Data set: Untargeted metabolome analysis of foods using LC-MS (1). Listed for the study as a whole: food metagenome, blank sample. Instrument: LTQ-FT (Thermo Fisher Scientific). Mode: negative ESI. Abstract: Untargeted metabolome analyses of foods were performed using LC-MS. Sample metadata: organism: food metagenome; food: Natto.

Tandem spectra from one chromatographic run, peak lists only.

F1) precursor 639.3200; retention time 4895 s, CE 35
221.2040 = 2
323.1555 = 29
327.2823 = 24
341.1129 = 77
431.3857 = 3
459.4615 = 4
476.4583 = 12
477.5203 = 33
503.6572 = 3
519.4098 = 3
537.3564 = 2
540.5146 = 3
558.7136 = 2
561.0000 = 3
578.1452 = 9
579.3135 = 4
593.7041 = 7
594.6011 = 18
595.5714 = 15
596.7357 = 3
597.5941 = 4
603.3527 = 100
605.9492 = 2
609.8714 = 3
617.4063 = 5
621.4876 = 39
622.7451 = 3

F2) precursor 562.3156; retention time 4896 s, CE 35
502.3389 = 100

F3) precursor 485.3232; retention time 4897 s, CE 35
223.1198 = 14
224.1621 = 4
241.1635 = 16
242.2122 = 4
243.2596 = 8
283.1301 = 72
284.2175 = 18
354.2506 = 13
355.2734 = 4
449.3154 = 15
450.4350 = 8
455.4352 = 18
456.4293 = 5
467.3282 = 100
468.3349 = 40

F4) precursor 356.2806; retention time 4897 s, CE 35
126.9671 = 39
128.0345 = 9
130.0016 = 5
145.0343 = 39
146.0386 = 4
224.2356 = 4
225.1535 = 3
276.1599 = 2
284.0855 = 4
293.2939 = 20
294.2891 = 8
296.3361 = 2
310.3089 = 8
311.2903 = 26
326.3941 = 4
337.2660 = 100
338.2003 = 52
339.0764 = 4
341.4155 = 2

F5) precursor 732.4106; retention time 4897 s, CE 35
281.1946 = 2
405.4587 = 6
455.3935 = 2
504.4700 = 4
672.4677 = 100
673.4962 = 2
685.8754 = 7
686.5250 = 50
687.7528 = 5
688.5355 = 3
710.4227 = 4
713.8100 = 3
714.5541 = 7

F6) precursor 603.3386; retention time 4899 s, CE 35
279.1883 = 41
293.2343 = 3
321.3082 = 3
323.1728 = 25
341.1392 = 100
558.4125 = 2

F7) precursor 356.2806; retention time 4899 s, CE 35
108.9304 = 6
127.0080 = 39
128.0126 = 13
130.0699 = 2
144.9857 = 31
170.8695 = 3
183.0717 = 3
224.0768 = 12
253.0814 = 4
295.3364 = 3
310.3771 = 6
311.3851 = 20
312.3220 = 56
326.2924 = 18
337.2477 = 100
338.2740 = 75
339.3301 = 3
340.8108 = 12

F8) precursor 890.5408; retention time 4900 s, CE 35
293.3272 = 9
307.3742 = 5
478.3287 = 8
520.5226 = 9
543.5913 = 11
548.0568 = 5
590.3773 = 9
607.7203 = 6
714.5933 = 5
719.8535 = 7
724.8423 = 5
741.3904 = 100
767.4572 = 9
778.7869 = 8
794.6476 = 6
808.4116 = 5
812.7486 = 20
826.4529 = 30
827.5224 = 9
829.4485 = 18
830.4633 = 90
831.6794 = 7
839.1213 = 5
843.7841 = 11
844.4366 = 17
859.6265 = 10
861.4080 = 5
872.6161 = 33

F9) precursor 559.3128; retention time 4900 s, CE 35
253.1534 = 6
277.3223 = 68
513.1934 = 100
515.5152 = 3
540.6517 = 3
541.3950 = 3

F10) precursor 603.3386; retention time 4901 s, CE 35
321.1719 = 3
323.1938 = 25
341.2286 = 100

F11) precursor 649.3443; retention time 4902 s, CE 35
341.2070 = 7
603.3267 = 100
631.4251 = 5

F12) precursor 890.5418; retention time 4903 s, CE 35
293.2831 = 13
295.3059 = 7
299.9398 = 6
447.1838 = 6
518.5281 = 7
530.3998 = 5
553.2162 = 5
696.7405 = 6
697.5313 = 11
735.7248 = 5
741.5008 = 65
767.6176 = 5
794.4379 = 12
809.1585 = 8
812.3527 = 12
826.5870 = 20
830.5861 = 100
831.5060 = 10
843.6875 = 4
844.3576 = 21
846.0128 = 4
846.7045 = 7
852.4708 = 16
863.1252 = 8
867.7933 = 5
868.5873 = 5
872.0837 = 10
872.8200 = 6

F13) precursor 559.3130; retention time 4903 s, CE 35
253.1046 = 8
277.3278 = 87
497.5402 = 6
513.2210 = 100
540.5493 = 3
541.4553 = 2

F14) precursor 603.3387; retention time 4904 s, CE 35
279.3205 = 35
293.3658 = 4
321.1976 = 2
323.1294 = 26
341.2511 = 100
557.1732 = 4
584.4601 = 3
585.4236 = 3

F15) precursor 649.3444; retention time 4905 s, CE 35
341.1437 = 5
603.2716 = 100
605.5112 = 2
619.5727 = 3
631.3467 = 5

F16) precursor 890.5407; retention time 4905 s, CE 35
293.2088 = 36
431.4938 = 13
445.1550 = 8
449.4976 = 9
502.4815 = 8
544.3089 = 9
605.3001 = 8
651.9269 = 14
723.5384 = 10
724.4456 = 9
741.4127 = 100
750.5143 = 9
759.6234 = 17
761.6459 = 23
767.6465 = 35
794.4985 = 14
808.8575 = 13
812.4669 = 51
822.4083 = 6
826.5923 = 40
830.3708 = 82
831.2234 = 13
844.3589 = 22
845.8472 = 9
846.5753 = 29
865.1873 = 19
871.3947 = 13
872.6799 = 28

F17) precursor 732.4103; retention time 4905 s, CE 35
283.3333 = 2
362.4246 = 3
401.0003 = 2
419.4927 = 3
671.4375 = 9
672.3566 = 100
686.4394 = 64
713.3490 = 2
714.4006 = 3

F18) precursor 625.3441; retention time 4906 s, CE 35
323.1877 = 2
341.0966 = 12
564.4619 = 3
566.5682 = 3
579.1699 = 100
581.3618 = 3
606.5839 = 2
607.3685 = 4
615.9289 = 3

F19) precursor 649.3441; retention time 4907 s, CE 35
341.1514 = 7
603.1950 = 100
604.4655 = 3
630.5705 = 2
631.5717 = 3

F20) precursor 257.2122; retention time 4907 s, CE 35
155.1108 = 3
185.0361 = 2
197.2158 = 2
211.1512 = 31
213.1785 = 8
237.1194 = 2
239.2162 = 100

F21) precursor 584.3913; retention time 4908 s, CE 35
172.1967 = 3
180.0813 = 3
208.2182 = 9
241.2955 = 6
243.1728 = 3
270.8305 = 3
271.6981 = 3
279.3220 = 6
283.2077 = 3
284.3171 = 2
304.2011 = 2
352.3591 = 2
354.2996 = 45
396.3865 = 100
413.2472 = 8
414.3454 = 15
437.5162 = 2
453.2211 = 2
539.7332 = 4
540.5324 = 9
548.3528 = 24
554.4978 = 39
566.3753 = 69

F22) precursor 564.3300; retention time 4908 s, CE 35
502.4722 = 3
503.5219 = 27
504.3853 = 100

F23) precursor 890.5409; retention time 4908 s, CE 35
293.1545 = 30
340.2740 = 15
392.4512 = 14
432.2512 = 20
448.3101 = 22
523.1151 = 16
560.9966 = 43
629.4610 = 27
644.0183 = 19
691.3662 = 22
702.6078 = 16
726.6747 = 14
741.9384 = 30
742.7238 = 46
755.8990 = 30
793.5306 = 18
795.4671 = 37
813.5494 = 55
827.6496 = 34
830.2313 = 26
831.5001 = 100
845.2370 = 69
845.8636 = 34
847.5733 = 40
857.9505 = 34
859.2247 = 46
861.6099 = 66
873.4407 = 48

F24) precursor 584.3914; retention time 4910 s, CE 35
172.1108 = 3
180.0047 = 3
208.1185 = 5
223.0899 = 6
241.0709 = 16
243.2943 = 2
265.0493 = 2
279.2831 = 5
283.1509 = 6
292.1633 = 3
354.3324 = 54
382.0697 = 5
396.3166 = 100
413.2841 = 7
414.4041 = 24
538.1839 = 5
539.4390 = 6
540.3975 = 8
548.3217 = 37
554.6216 = 28
566.3680 = 49
569.1380 = 2

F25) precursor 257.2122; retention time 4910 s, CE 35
84.9810 = 2
183.1909 = 2
213.1995 = 4
239.2260 = 100

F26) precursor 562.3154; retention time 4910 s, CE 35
279.2329 = 3
502.5306 = 3
503.5342 = 25
504.3716 = 100

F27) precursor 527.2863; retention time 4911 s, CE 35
231.1450 = 6
249.0459 = 51
267.2513 = 23
277.3239 = 100
279.2324 = 8
280.2673 = 2
483.3932 = 20
497.4612 = 2
508.7811 = 11
509.4393 = 28

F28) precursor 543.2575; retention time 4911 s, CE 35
152.9130 = 17
212.1898 = 3
223.1357 = 5
227.2341 = 100
228.1350 = 3
241.0294 = 55
279.3081 = 4
280.2540 = 6
281.2057 = 4
315.1404 = 89
325.2007 = 4
332.1666 = 2
333.0792 = 4
362.3707 = 3
363.1733 = 37
393.6849 = 3
409.4531 = 3
483.0223 = 3
496.4996 = 3
497.4351 = 4
498.4075 = 11
499.2768 = 26
507.3325 = 4
511.4107 = 5
513.3892 = 3
524.4106 = 15
525.4018 = 10
526.3377 = 4

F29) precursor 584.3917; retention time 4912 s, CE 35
172.1380 = 2
208.1553 = 7
223.0905 = 5
241.1607 = 7
279.3333 = 4
336.3510 = 5
342.3930 = 2
352.3429 = 3
354.3923 = 31
396.3637 = 100
413.2875 = 4
414.4036 = 15
427.3494 = 4
435.4318 = 2
437.1887 = 3
453.3815 = 3
539.4107 = 3
540.5660 = 6
548.4247 = 23
554.5698 = 25
565.3898 = 4
566.5021 = 50
575.1605 = 2

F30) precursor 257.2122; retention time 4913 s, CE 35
211.2035 = 28
213.1128 = 3
239.2074 = 100

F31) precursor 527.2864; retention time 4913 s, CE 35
230.9358 = 3
249.1387 = 45
267.1183 = 12
277.2924 = 100
279.2230 = 3
459.1136 = 2
467.4810 = 4
483.4630 = 29
491.4244 = 3
508.2552 = 3
509.2560 = 34
518.5776 = 3

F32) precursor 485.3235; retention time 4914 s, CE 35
169.9587 = 5
223.2014 = 19
241.1228 = 19
243.2143 = 12
244.9084 = 3
283.1979 = 77
301.0294 = 4
336.3313 = 4
354.3104 = 10
369.4014 = 4
439.0788 = 3
440.5060 = 2
441.4010 = 21
449.3241 = 18
454.2817 = 3
455.5438 = 49
467.4388 = 100

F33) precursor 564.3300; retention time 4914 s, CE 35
502.5786 = 3
504.4810 = 100
545.4678 = 2

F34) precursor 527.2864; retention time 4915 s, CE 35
175.0511 = 2
231.0572 = 6
249.1923 = 34
267.1540 = 18
277.3427 = 100
279.3474 = 2
466.6656 = 3
482.5131 = 3
483.5322 = 28
491.3863 = 5
497.3293 = 3
509.2286 = 32

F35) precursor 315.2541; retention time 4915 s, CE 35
183.2246 = 3
199.1545 = 7
253.2878 = 2
279.2727 = 11
293.2726 = 2
295.2090 = 12
297.2757 = 100
298.2460 = 3

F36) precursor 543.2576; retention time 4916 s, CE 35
152.8871 = 19
202.9229 = 2
213.0148 = 4
223.0829 = 8
241.0365 = 75
253.2952 = 2
254.1038 = 3
256.2453 = 3
279.2307 = 4
297.8374 = 6
315.2173 = 100
343.2889 = 4
363.2621 = 90
377.3978 = 3
381.1360 = 3
397.0736 = 3
417.4317 = 8
440.7811 = 3
442.4283 = 2
446.3748 = 3
469.0297 = 2
497.6696 = 6
498.4265 = 54
499.4328 = 37
512.5501 = 3
513.3538 = 4
524.3726 = 17
525.2702 = 3

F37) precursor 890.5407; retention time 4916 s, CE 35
277.2370 = 7
294.3268 = 8
337.3892 = 8
449.4117 = 7
545.1321 = 9
633.6672 = 8
677.0634 = 9
698.7910 = 7
725.3304 = 17
742.4371 = 55
744.6293 = 10
760.4949 = 12
761.5597 = 10
768.6997 = 16
782.3836 = 19
786.5668 = 19
797.5672 = 8
813.5839 = 14
814.5572 = 7
827.3416 = 20
830.5300 = 28
831.5374 = 100
844.7404 = 32
845.6161 = 11
849.2970 = 11
853.8046 = 10
858.1672 = 21
873.4351 = 37

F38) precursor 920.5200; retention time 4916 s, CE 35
279.3293 = 33
402.3629 = 14
411.9778 = 10
431.3956 = 18
458.8668 = 21
580.7101 = 12
581.4150 = 13
622.4290 = 15
639.2051 = 10
697.5263 = 22
762.3044 = 16
771.6021 = 100
789.4180 = 34
812.5731 = 20
824.6251 = 31
830.3667 = 28
832.6962 = 27
841.7492 = 16
856.9628 = 35
859.3171 = 12
860.5137 = 36
874.3276 = 28
875.6039 = 39
876.3364 = 24
887.7608 = 10
901.9404 = 16
902.6237 = 82
910.9052 = 15

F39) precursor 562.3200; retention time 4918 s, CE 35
502.3059 = 100

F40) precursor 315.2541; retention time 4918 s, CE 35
183.1904 = 2
199.1543 = 6
253.2141 = 2
279.2741 = 8
293.2504 = 3
295.2950 = 10
297.2306 = 100
298.3392 = 3

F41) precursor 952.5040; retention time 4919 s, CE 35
527.5939 = 31
555.2931 = 7
671.7067 = 21
674.7598 = 17
686.3098 = 9
714.7554 = 29
736.6665 = 20
787.0779 = 13
806.2429 = 8
821.7510 = 34
846.8936 = 6
850.4020 = 9
870.5812 = 12
889.8692 = 13
900.5372 = 13
906.2487 = 6
908.8503 = 100
914.4960 = 19
918.3515 = 9
922.6169 = 23
934.1006 = 41
934.8533 = 15
935.4875 = 21
937.7806 = 21

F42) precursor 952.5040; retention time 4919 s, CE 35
292.3500 = 13
349.3882 = 27
509.6934 = 14
541.9240 = 38
604.0292 = 44
637.7477 = 15
656.0020 = 12
676.5683 = 15
700.5560 = 17
722.1008 = 24
734.5168 = 20
738.3126 = 17
748.6057 = 12
750.3659 = 12
766.4380 = 12
774.6046 = 14
810.8112 = 48
817.9428 = 36
837.5666 = 45
848.4323 = 94
892.8510 = 16
910.2402 = 63
912.8519 = 28
918.6664 = 40
923.9665 = 76
924.6226 = 26
935.6884 = 41
936.5850 = 100

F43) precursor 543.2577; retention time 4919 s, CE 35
152.9388 = 19
219.1315 = 4
227.2484 = 100
241.0404 = 54
280.2872 = 6
313.0566 = 2
315.0071 = 50
343.3867 = 3
363.3048 = 58
417.2199 = 2
441.4165 = 8
485.4811 = 2
489.5823 = 2
494.4007 = 6
495.4450 = 2
497.0073 = 8
498.3466 = 33
499.4606 = 18
507.3069 = 4
512.2223 = 3
524.2161 = 7
525.3577 = 5

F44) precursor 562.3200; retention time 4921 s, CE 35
502.3672 = 100

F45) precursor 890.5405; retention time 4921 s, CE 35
294.2175 = 21
445.3651 = 42
515.8895 = 22
564.5998 = 21
579.5603 = 22
599.4177 = 23
668.5528 = 24
682.8176 = 18
695.4478 = 36
712.5674 = 19
741.3679 = 46
742.5688 = 23
751.6680 = 26
760.4440 = 41
762.7296 = 54
767.3854 = 26
770.2462 = 41
774.8336 = 25
795.6059 = 47
813.4725 = 96
829.3652 = 24
831.0609 = 83
831.7584 = 96
845.8040 = 27
847.1346 = 100
847.7829 = 52
873.6265 = 40
875.6169 = 28

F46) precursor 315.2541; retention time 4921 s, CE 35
199.1325 = 8
253.3130 = 3
268.9840 = 2
279.2210 = 10
293.3311 = 2
295.2538 = 13
297.2542 = 100
298.3288 = 3

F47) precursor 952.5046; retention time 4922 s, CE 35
317.1051 = 32
474.1188 = 25
571.4302 = 63
594.4097 = 28
611.5889 = 16
627.5770 = 45
639.3380 = 52
640.5649 = 23
661.9478 = 14
671.4449 = 33
683.2809 = 22
725.1404 = 38
762.7410 = 14
771.5643 = 17
789.7220 = 25
814.8530 = 26
854.5886 = 24
863.3766 = 17
887.2556 = 38
890.5823 = 19
892.2670 = 18
906.7408 = 34
908.6036 = 55
916.5632 = 18
917.6457 = 29
921.4319 = 30
930.0456 = 52
934.5169 = 100

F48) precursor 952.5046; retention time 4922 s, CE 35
355.3500 = 18
577.5361 = 46
594.6027 = 23
668.3226 = 14
679.7411 = 16
692.3851 = 18
714.2021 = 24
774.7878 = 21
812.2318 = 27
850.5275 = 23
858.0416 = 42
873.1059 = 16
880.5660 = 18
891.7367 = 14
893.4046 = 21
896.1696 = 46
901.0810 = 60
908.9434 = 36
909.6227 = 17
910.3802 = 26
916.4583 = 17
920.9285 = 30
923.4231 = 15
924.5255 = 100
930.1639 = 23
931.9759 = 64
935.3325 = 56
944.9638 = 20

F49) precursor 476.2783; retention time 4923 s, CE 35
139.9606 = 7
152.9194 = 9
178.1528 = 5
196.0648 = 100
197.0480 = 7
214.1276 = 69
222.9516 = 5
261.2316 = 34
264.2825 = 4
327.3564 = 11
345.7492 = 12
355.8999 = 4
361.2729 = 7
365.2765 = 10
367.2227 = 3
395.2137 = 4
414.2803 = 8
415.1775 = 24
429.8587 = 34
430.4732 = 11
431.3172 = 4
432.1784 = 18
433.3172 = 16
440.3994 = 8
446.3964 = 8
455.2318 = 12
457.5285 = 23
461.6798 = 4

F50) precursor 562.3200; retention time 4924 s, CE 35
502.3303 = 100

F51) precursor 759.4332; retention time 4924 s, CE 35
425.0413 = 13
431.3127 = 10
478.8530 = 5
483.5080 = 6
486.7461 = 14
502.3000 = 6
519.3918 = 7
563.6442 = 10
583.4295 = 15
599.4233 = 5
630.5329 = 6
633.6246 = 5
636.2227 = 9
641.1117 = 5
653.4888 = 8
659.5780 = 100
661.2524 = 5
671.9274 = 8
683.5629 = 5
700.4792 = 26
713.5250 = 15
714.6381 = 12
715.4521 = 12
717.3798 = 15
728.7084 = 6
729.9567 = 11
741.4107 = 28
745.0201 = 17
